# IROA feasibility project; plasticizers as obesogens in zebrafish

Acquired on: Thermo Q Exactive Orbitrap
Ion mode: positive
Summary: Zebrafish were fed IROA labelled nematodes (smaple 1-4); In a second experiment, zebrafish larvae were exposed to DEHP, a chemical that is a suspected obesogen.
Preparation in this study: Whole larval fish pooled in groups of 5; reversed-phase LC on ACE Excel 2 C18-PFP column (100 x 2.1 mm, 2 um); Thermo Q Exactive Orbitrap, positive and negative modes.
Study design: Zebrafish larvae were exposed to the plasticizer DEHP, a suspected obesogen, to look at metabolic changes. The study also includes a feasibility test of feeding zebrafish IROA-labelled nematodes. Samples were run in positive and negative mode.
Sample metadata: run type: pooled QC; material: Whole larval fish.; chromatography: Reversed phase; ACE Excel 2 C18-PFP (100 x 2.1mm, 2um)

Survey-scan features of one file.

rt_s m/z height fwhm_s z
149 432.237 1.8e5 3 -
149 347.148 1.5e5 3 -
149 91.113 1.4e6 5 -
149 155.086 5.1e5 4 -
149 110.009 2.6e5 70 -
149 176.091 1.5e5 3 -
149 135.109 1.5e5 5 -
149 73.028 1.3e5 4 -
149 137.118 4.7e5 5 -
149 216.054 4.2e5 6 -
150 176.065 4.1e5 5 -
150 75.031 2.7e5 4 -
150 263.197 2.2e5 4 -
150 285.178 1.9e5 4 -
151 70.013 7.2e5 65 -
151 86.118 1.4e5 3 -
151 132.144 1.4e6 2 1
151 83.060 9.9e5 6 -
151 81.521 6.0e5 56 -
152 92.522 1.7e5 54 -
153 139.963 1.7e5 88 -
153 188.054 1.6e5 4 -
154 130.086 5.0e5 4 1
154 111.092 1.6e5 3 -
154 157.097 5.8e5 4 1
154 166.072 5.1e5 4 1
154 132.145 3.2e5 2 -
155 122.019 2.4e5 107 -
156 98.984 2.8e5 328 -
156 91.027 4.4e5 62 -
157 102.034 3.7e5 32 -
157 173.078 2.1e5 4 1
158 294.155 2.5e5 6 1
158 120.024 1.6e5 63 -
163 205.063 1.2e6 6 1
164 183.042 1.7e5 4 2
164 245.076 1.2e6 4 1
164 171.534 1.1e6 4 2
164 267.058 6.8e5 5 1
164 133.049 1.4e5 5 -
165 233.149 1.5e5 5 1
173 139.050 1.1e6 4 1
173 121.040 2.9e5 4 1
174 114.055 2.9e5 5 1
174 221.095 1.4e5 5 -
176 294.155 3.6e5 6 1
176 129.066 9.6e5 4 1
177 128.019 4.2e5 105 -
183 116.107 2.1e5 7 -
184 162.058 6.8e5 5 -
184 156.065 1.5e5 5 1
186 103.039 1.4e5 6 1
186 153.041 2.9e5 4 1
188 153.052 2.9e5 6 -
188 113.060 2.3e5 7 -
189 200.128 1.5e5 5 1
189 181.035 1.2e6 5 1
189 169.036 3.7e5 5 -
192 159.969 1.3e6 59 -
194 143.997 1.2e6 61 -
194 120.981 1.4e5 61 -
197 162.058 3.4e5 5 -
197 145.031 1.9e5 4 -
199 148.976 2.6e5 60 -
201 233.149 1.6e5 4 -
201 84.960 8.9e5 76 -
202 160.096 2.0e5 4 -
202 166.058 1.1e6 5 -
202 137.079 5.9e5 5 1
202 107.049 2.4e5 5 1
202 210.083 3.7e5 4 -
202 363.154 3.0e5 3 -
202 385.136 2.2e5 4 1
202 187.098 1.4e5 5 -
203 119.049 6.9e5 5 1
203 171.075 6.5e5 5 -
203 147.044 6.2e5 5 -
203 220.037 5.2e5 4 1
203 142.095 3.7e5 5 -
203 266.032 3.6e5 6 -
203 83.060 9.6e5 7 -
203 226.044 1.7e5 5 -
204 260.160 1.6e5 4 -
204 168.063 4.7e5 4 1
204 173.092 1.7e5 10 1
205 100.033 3.3e5 57 -
205 146.081 2.5e5 7 -
210 160.108 2.8e5 5 1
213 84.960 4.8e5 1 -
214 122.556 2.6e5 8 -
214 249.076 2.2e5 6 1
214 208.045 1.5e5 7 -
214 92.536 2.7e5 4 -
214 89.035 1.6e5 166 -
214 154.080 3.3e5 5 -
214 177.109 2.1e5 3 -
214 145.079 1.8e5 6 -
214 102.043 1.7e5 4 -
214 357.174 1.4e5 4 1
214 124.566 3.5e5 5 -
214 111.048 3.4e5 8 -
214 70.073 2.8e5 5 -
214 153.583 1.5e5 5 -
214 133.571 9.1e5 5 -
214 92.536 3.0e5 5 -
214 233.132 2.1e5 4 1
214 143.038 1.4e5 6 -
215 207.054 7.8e5 7 1
215 83.060 5.2e5 6 1
215 263.094 3.8e5 4 1
215 253.139 2.2e5 4 1
215 178.102 2.0e5 4 -
215 230.070 1.6e5 7 -
215 161.049 1.4e5 5 -
215 107.095 1.4e5 5 -
215 309.099 7.5e5 4 -
215 173.066 2.3e5 7 -
215 277.150 2.2e5 4 1
215 165.124 1.6e5 6 -
215 262.086 1.5e5 4 -
215 337.116 1.4e5 5 1
215 84.960 4.8e5 1 -
215 122.118 8.0e5 6 -
216 102.043 1.8e5 4 -
217 169.047 2.9e5 5 -
217 147.065 1.8e5 5 1
217 263.106 1.7e5 6 -
217 113.551 1.7e5 8 -
217 97.991 1.4e5 10 -
220 101.060 3.5e5 8 1
220 282.119 5.7e5 6 1
222 129.055 4.0e5 5 1
224 144.065 1.3e5 6 -
224 159.112 2.1e5 6 -
227 221.092 2.1e5 5 1
240 141.052 1.0e6 5 1
241 119.070 2.1e5 5 1
241 120.039 1.8e5 5 -
242 262.038 3.0e5 6 1
244 153.052 2.3e5 5 1
249 139.037 1.8e5 5 1
249 99.044 2.5e5 5 1
251 151.096 1.5e5 5 1
252 173.078 4.0e5 5 1
258 145.049 2.5e5 6 1
268 203.139 2.5e5 6 1
275 177.102 4.0e5 10 -
277 124.526 2.4e5 5 -
277 87.044 1.7e5 6 -
277 115.039 7.2e5 5 1
277 155.031 2.4e5 5 1
277 115.520 1.4e5 5 -
291 84.960 9.1e5 124 -
294 226.104 4.8e5 10 -
294 122.058 8.7e5 12 1
296 116.966 1.5e5 123 -
296 175.048 5.2e5 9 1
296 154.069 2.6e5 7 1
302 128.019 4.3e5 131 -
303 160.096 1.4e5 9 1
304 139.982 9.0e5 140 -
308 143.996 1.3e6 152 -
308 120.981 1.7e5 117 -
311 164.074 1.5e5 7 1
313 102.970 5.6e5 120 -
315 148.976 2.9e5 128 -
317 175.048 1.2e6 13 1
317 153.066 6.5e5 12 1
318 189.123 3.0e5 7 -
318 191.022 1.6e5 13 1
323 159.969 1.3e6 139 -
325 83.022 4.3e5 137 -
329 203.139 1.4e5 8 1
329 184.060 1.9e5 7 -
337 184.986 2.3e5 158 1
338 152.071 4.3e5 7 1
340 150.014 1.5e5 157 -
341 82.537 1.6e5 4 -
341 117.536 1.4e5 6 -
345 182.985 1.3e6 159 -
346 169.097 2.5e5 5 1
346 151.035 1.8e5 59 -
351 247.128 3.3e5 5 1
354 129.044 6.8e5 5 -
354 73.065 1.5e5 5 1
354 203.022 1.4e5 5 -
354 117.536 2.1e5 5 -
354 120.039 1.7e5 5 -
355 248.148 2.2e5 3 1
359 257.112 1.4e5 3 1
361 189.123 4.6e5 3 1
362 127.050 1.6e5 3 -
362 200.128 1.7e5 2 1
363 202.179 2.0e5 2 1
363 158.003 1.9e5 209 -
363 162.998 5.3e5 117 -
365 125.071 2.1e5 3 1
365 116.546 1.7e5 3 -
365 152.128 1.4e5 3 1
366 137.045 8.2e5 3 1
366 269.087 3.6e5 2 1
366 291.069 1.5e5 3 1
366 217.154 1.8e5 3 1
367 223.104 1.5e5 3 1
369 171.113 3.9e5 4 1
369 144.102 2.0e5 4 1
369 248.148 1.8e5 2 1
369 170.081 1.4e5 3 1
370 251.105 1.7e5 3 1
370 143.534 1.5e5 3 -
371 171.065 2.4e5 3 1
371 125.060 2.2e5 3 1
371 183.063 1.6e5 3 1
372 183.051 5.3e5 3 1
373 91.027 7.0e5 39 -
374 90.055 6.1e5 38 -
374 180.101 1.8e5 3 -
374 70.013 8.3e5 42 -
374 89.507 1.4e5 12 -
375 148.076 1.7e5 3 -
375 79.520 1.6e5 5 -
375 77.038 5.8e5 3 -
375 171.064 3.3e5 2 -
375 173.103 1.4e5 2 -
375 143.534 1.4e5 2 -
376 171.102 1.4e6 3 -
376 70.012 1.0e6 20 -
376 107.049 7.7e5 3 1
376 241.154 7.5e5 4 1
376 211.057 6.3e5 2 -
376 250.038 5.1e5 4 -
376 91.054 4.5e5 3 -
376 194.089 4.4e5 3 -
376 204.042 3.8e5 3 -
376 210.051 3.0e5 3 -
376 79.054 2.6e5 3 -
376 104.062 2.4e5 3 -
376 121.078 1.8e5 3 -
376 125.098 1.7e5 3 -
376 109.074 1.7e5 3 -
376 155.080 2.2e5 3 -
376 118.065 1.4e5 3 -
376 263.106 5.8e5 2 -
376 131.081 3.7e5 44 -
376 130.966 3.5e5 145 -
377 125.023 2.3e5 3 -
377 84.064 2.2e5 5 -
377 111.039 6.5e5 7 -
377 143.040 1.5e5 101 -
377 85.076 1.6e5 50 -
378 102.128 4.5e5 10 1
378 113.964 3.2e5 98 -
379 293.074 1.6e5 2 -
379 90.055 5.0e5 23 -
380 328.103 3.8e5 2 1
380 345.128 3.3e5 2 1
380 192.533 2.2e5 2 2
380 118.123 1.7e5 5 1
380 183.528 2.9e5 2 2
380 350.085 1.7e5 2 1
381 169.097 7.8e5 2 1
383 167.056 1.4e6 2 1
384 161.597 6.8e5 2 2
385 212.091 4.0e5 2 1
385 181.094 3.9e5 3 1
386 122.547 1.4e5 1 -
386 152.128 2.6e5 4 1
387 117.091 2.8e5 4 -
387 135.102 2.6e5 4 1
387 158.087 1.5e5 4 -
387 144.102 6.1e5 2 1
388 146.117 4.2e5 3 1
389 116.546 3.3e5 4 -
389 171.064 1.9e5 6 1
389 219.079 3.9e5 4 1
390 219.133 4.4e5 3 1
390 184.040 1.8e5 2 -
391 192.065 8.9e5 2 1
391 185.627 2.8e5 4 2
391 136.076 2.7e5 3 1
391 229.639 3.0e5 4 2
391 123.080 1.5e5 9 -
392 202.144 1.6e5 2 -
392 193.047 5.6e5 2 1
392 188.092 3.0e5 2 1
392 216.123 2.1e5 2 1
392 206.138 1.7e5 2 1
392 228.120 1.6e5 2 1
393 170.045 6.9e5 3 1
394 167.056 1.4e6 2 1
394 285.082 1.4e5 2 1
395 148.977 2.1e5 82 -
395 187.094 5.4e5 2 1
395 165.112 1.4e5 2 1
396 171.112 6.4e5 3 1
396 144.102 3.7e5 3 1
397 152.070 2.7e5 3 1
397 139.073 1.3e6 2 1
397 119.049 6.0e5 2 -
397 99.080 5.6e5 2 1
397 116.546 3.7e5 2 -
397 107.541 3.5e5 2 -
397 128.054 3.2e5 2 -
397 150.049 2.3e5 2 2
397 242.099 1.5e5 2 1
398 158.081 1.1e6 8 1
398 180.063 2.0e5 9 1
398 124.087 1.4e5 73 -
398 127.075 9.6e5 2 1
398 167.068 7.2e5 2 1
398 145.086 4.0e5 2 1
398 162.112 2.3e5 2 1
398 246.145 1.7e5 3 1
399 194.118 9.1e5 13 -
399 195.122 1.3e6 2 1
399 240.180 2.9e5 2 1
400 134.045 2.5e5 3 1
400 276.144 1.9e5 2 1
400 221.092 2.1e5 2 1
401 160.097 1.7e5 3 1
402 262.165 3.9e5 2 1
402 70.012 8.5e5 11 -
403 122.547 5.3e5 1 -
404 240.121 2.2e5 2 1
404 176.972 1.5e5 81 -
404 283.104 1.7e5 2 1
404 146.117 1.1e6 2 1
404 305.085 2.7e5 2 1
404 151.062 2.2e5 2 1
404 227.102 1.8e5 3 1
405 202.144 3.5e5 2 1
405 367.149 2.3e5 2 1
405 173.129 2.5e5 2 1
405 147.076 1.8e5 2 1
406 240.102 5.9e5 2 1
406 145.035 3.4e5 155 -
406 262.083 2.6e5 2 1
406 247.128 1.6e5 2 1
408 233.126 6.4e5 2 2
409 141.091 5.9e5 2 1
409 177.112 3.5e5 2 1
409 159.102 2.9e5 2 1
409 127.047 2.8e5 2 -
409 260.149 2.5e5 2 1
409 199.094 1.7e5 2 -
409 128.546 1.4e5 2 -
409 101.071 2.4e5 82 -
409 154.061 1.7e5 2 -
409 286.103 2.0e5 2 1
410 135.102 8.8e5 2 1
410 157.083 6.9e5 2 1
410 189.123 5.3e5 2 1
410 237.158 2.9e5 2 2
410 140.036 1.3e6 2 -
410 83.060 9.8e5 3 -
410 137.534 6.2e5 2 -
410 123.044 6.1e5 2 1
410 204.122 5.1e5 2 1
410 178.038 2.6e5 2 2
410 238.038 2.3e5 2 1
410 119.523 1.9e5 2 -
410 129.030 1.8e5 2 -
410 140.538 1.6e5 2 -
410 195.076 1.5e5 2 1
411 233.149 4.1e5 2 1
411 152.070 4.2e5 2 1
411 231.170 1.3e5 2 1
411 138.091 5.7e5 2 1
412 232.027 6.8e5 2 1
412 228.134 1.4e5 2 2
412 189.102 1.9e5 2 -
414 221.092 4.0e5 2 1
415 111.044 2.5e5 2 1
415 180.102 2.5e5 2 1
415 129.055 2.0e5 2 -
415 213.098 1.6e5 2 -
415 197.066 1.3e5 2 -
416 141.536 5.4e5 2 -
416 220.118 4.7e5 2 1
416 150.541 3.3e5 2 2
416 149.059 2.4e5 2 1
416 167.070 1.5e5 2 1
416 203.091 7.2e5 2 1
416 225.072 6.2e5 2 1
416 248.148 1.7e5 2 1
416 170.118 1.5e5 2 -
417 183.099 2.7e5 2 1
417 143.106 2.2e5 2 1
418 173.129 4.1e5 2 1
418 231.133 3.5e5 2 1
418 159.065 1.8e5 2 1
418 295.006 1.7e5 4 1
418 173.081 2.7e5 2 1
418 127.075 2.4e5 3 1
418 191.091 1.8e5 2 -
418 155.070 1.7e5 2 -
418 230.186 3.4e5 2 1
418 157.086 1.8e5 2 1
419 311.122 2.0e5 2 1
419 160.096 8.4e5 2 1
